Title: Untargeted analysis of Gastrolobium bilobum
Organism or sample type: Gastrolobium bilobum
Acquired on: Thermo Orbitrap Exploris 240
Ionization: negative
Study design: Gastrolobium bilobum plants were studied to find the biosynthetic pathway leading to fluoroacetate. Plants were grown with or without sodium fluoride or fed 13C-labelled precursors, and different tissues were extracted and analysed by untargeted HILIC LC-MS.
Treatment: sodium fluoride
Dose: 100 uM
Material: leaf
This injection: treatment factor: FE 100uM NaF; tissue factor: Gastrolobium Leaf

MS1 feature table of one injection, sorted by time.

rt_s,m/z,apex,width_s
16,283.1551,5.3e4,1
16,93.0079,4.6e5,10
16,237.9937,3.5e5,1
16,199.0975,2.5e5,1
16,241.1446,1.8e5,1
16,243.1238,1.7e5,1
16,165.0190,1.4e5,1
16,261.1343,1.2e5,1
16,115.0037,1.2e5,1
16,470.1664,1.2e5,1
16,374.1457,1.1e5,1
16,253.1083,9.8e4,1
16,227.0550,9.8e4,5
16,273.1345,9.6e4,1
16,211.0613,5.5e4,1
16,211.1339,4.4e5,1
16,438.1770,4.0e5,1
16,117.0193,3.7e5,1
16,169.0143,2.8e5,1
16,291.1051,2.6e5,1
16,333.0441,2.4e5,1
16,253.9753,2.4e5,1
16,360.0936,2.1e5,1
16,99.0088,1.8e5,1
16,137.0245,1.6e5,1
16,283.0824,1.5e5,1
16,229.1081,1.5e5,1
16,129.0922,1.4e5,0
16,72.9931,1.2e5,1
16,293.1024,9.8e4,1
16,364.0098,9.7e4,1
16,257.0248,9.5e4,1
16,297.0980,9.0e4,1
16,227.0604,8.1e4,3
16,111.0088,6.9e4,1
16,195.0300,6.3e4,1
16,445.1712,5.9e4,1
16,202.0733,5.7e4,1
16,196.0615,4.6e5,1
16,159.0663,3.9e5,1
16,197.0819,2.4e5,1
16,301.1340,2.3e5,1
16,338.1573,2.2e5,1
16,369.1212,2.2e5,1
16,400.2276,1.8e5,1
16,219.0510,1.2e5,1
16,199.0612,1.1e5,1
16,323.1154,1.0e5,1
16,321.1668,7.6e4,1
16,227.0925,4.8e5,1
16,394.1177,4.7e5,0
16,294.0471,3.0e5,1
16,269.1313,2.9e5,1
16,365.1386,1.4e5,1
16,207.0511,1.3e5,1
16,379.1247,1.0e5,1
16,87.0200,6.8e4,1
16,399.1331,4.2e5,1
16,471.2205,3.8e5,0
16,142.9986,1.9e5,1
16,410.1119,1.0e5,1
16,188.8946,1.0e5,1
16,157.8720,9.9e4,2
16,145.0870,8.3e4,1
16,439.1946,8.3e4,1
16,191.9319,7.9e4,1
16,152.0354,7.8e4,1
16,345.9820,7.8e4,1
16,199.0069,6.7e4,1
16,435.1878,6.0e4,1
16,277.1228,6.0e5,1
16,212.8847,4.6e5,1
16,313.0995,3.6e5,1
16,279.0106,3.1e5,1
16,391.1156,2.9e5,1
16,239.9037,2.7e5,1
16,254.0154,2.7e5,1
16,278.0680,2.2e5,1
16,205.0354,2.1e5,1
16,168.8871,2.0e5,1
16,375.0214,2.0e5,1
16,339.0207,1.6e5,1
16,240.9022,1.5e5,1
16,377.0189,1.4e5,1
16,159.8868,1.0e5,1
16,256.0860,7.7e4,1
16,170.8842,6.8e4,1
16,138.8602,6.8e4,1
16,220.0180,6.0e4,1
17,136.8631,3.1e5,1
17,224.9087,2.9e5,2
17,141.8681,2.2e5,1
17,361.0843,1.8e5,1
17,155.8742,1.6e5,1
17,195.9059,1.5e5,1
17,189.9315,1.2e5,2
17,360.0395,1.2e5,1
17,181.0619,9.1e4,1
17,356.0110,7.2e4,1
17,161.8847,5.9e4,1
